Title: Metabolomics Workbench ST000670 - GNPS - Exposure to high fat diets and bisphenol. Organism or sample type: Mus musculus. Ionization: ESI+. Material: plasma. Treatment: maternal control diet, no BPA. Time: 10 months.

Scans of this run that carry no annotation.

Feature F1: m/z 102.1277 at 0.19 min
60.0427 100
60.0788 23

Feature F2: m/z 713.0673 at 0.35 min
177.0322 11
179.0293 13
283.0324 8
285.0295 21
287.0260 13
336.0329 29
338.0302 100
340.0271 83
342.0230 17
391.0296 17
393.0263 21
395.0231 6
444.0297 34
446.0269 57
448.0233 24
497.0290 16
499.0267 37
501.0233 23
552.0269 6
553.0255 5
607.0231 6
660.0223 7

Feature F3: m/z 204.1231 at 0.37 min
60.0819 13
80.9493 45
85.0297 55
120.9692 19
121.9719 18
129.0799 5
144.0986 3
145.0498 14
162.9546 6
169.0846 6
204.1250 100

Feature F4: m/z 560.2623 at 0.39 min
112.9000 3
136.9398 11
218.9434 6
234.9169 4
268.8217 4
276.8977 7
292.8756 17
294.8676 5
300.9466 6
316.9201 6
411.2328 8
429.2386 11
456.8823 6
472.8582 6
500.2228 9
518.2302 17
536.2432 18
538.2593 6
538.2844 7
554.2542 100
554.8531 14
560.2571 67

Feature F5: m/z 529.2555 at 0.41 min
136.9400 2
234.9159 3
332.8925 4
447.2505 4
469.2315 100
485.2050 21
529.2531 13

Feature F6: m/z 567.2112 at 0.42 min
136.9402 2
469.2308 17
485.2046 100
529.2509 2
545.1617 4
545.2245 6
567.2057 30

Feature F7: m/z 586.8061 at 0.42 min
112.8971 6
136.9384 8
218.9419 3
222.9863 4
234.9171 4
292.8732 11
308.8487 9
316.9215 6
332.8914 4
390.8503 4
469.2314 21
485.2036 100
488.8314 12
488.8568 4
527.1927 5
545.2217 3
567.0858 3
567.1116 7
567.2043 43
567.2443 5
567.3051 5
586.8030 8

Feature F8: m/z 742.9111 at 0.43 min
136.9379 28
218.9412 34
234.9152 36
300.9459 56
316.9190 83
464.9510 26
480.9251 57
496.9003 48
498.9099 21
536.8331 23
546.9603 22
562.9245 100
578.9003 37
579.5324 21
594.8695 43
596.8716 24
634.8126 33
644.9271 35
645.1253 35
660.8920 29
694.8463 33
742.9153 82

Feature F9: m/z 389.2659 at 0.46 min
176.8768 7
180.9725 7
187.1529 5
195.1228 9
209.1326 12
227.1404 6
244.0422 6
291.0944 5
301.1795 8
302.9579 6
307.2393 7
319.0924 71
329.1169 6
335.2451 19
337.1042 100
337.1396 20
337.1591 4
337.1884 13
337.2452 18
337.2622 7
353.2487 33
371.2570 43

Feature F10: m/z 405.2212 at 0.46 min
105.0691 8
106.0742 6
121.0650 11
122.0682 9
129.0525 3
130.0547 4
268.1252 6
318.9482 3
319.0920 5
329.1679 4
335.2352 5
337.1063 12
345.1272 4
353.2443 10
360.9562 4
387.2657 4
388.1833 34
389.1006 5
389.1465 14
389.1920 24
389.2516 41
405.2244 100

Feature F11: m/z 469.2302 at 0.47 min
145.1011 3
147.1170 3
159.1164 4
173.1331 3
185.1312 4
199.1484 6
213.1621 8
227.1439 3
227.1773 5
239.1787 5
245.1546 5
247.1693 3
254.2018 4
259.1696 3
273.1845 4
319.2412 6
337.2523 6
355.2633 100
373.2726 26
391.2846 3
452.1683 3
469.2307 32

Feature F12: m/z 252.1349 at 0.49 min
57.0343 8
59.0516 12
101.0593 15
133.0603 9
149.0175 3
168.1142 10
195.1099 11
210.1604 27
234.1456 8
235.1695 10
235.1855 8
235.1952 12
252.1343 100
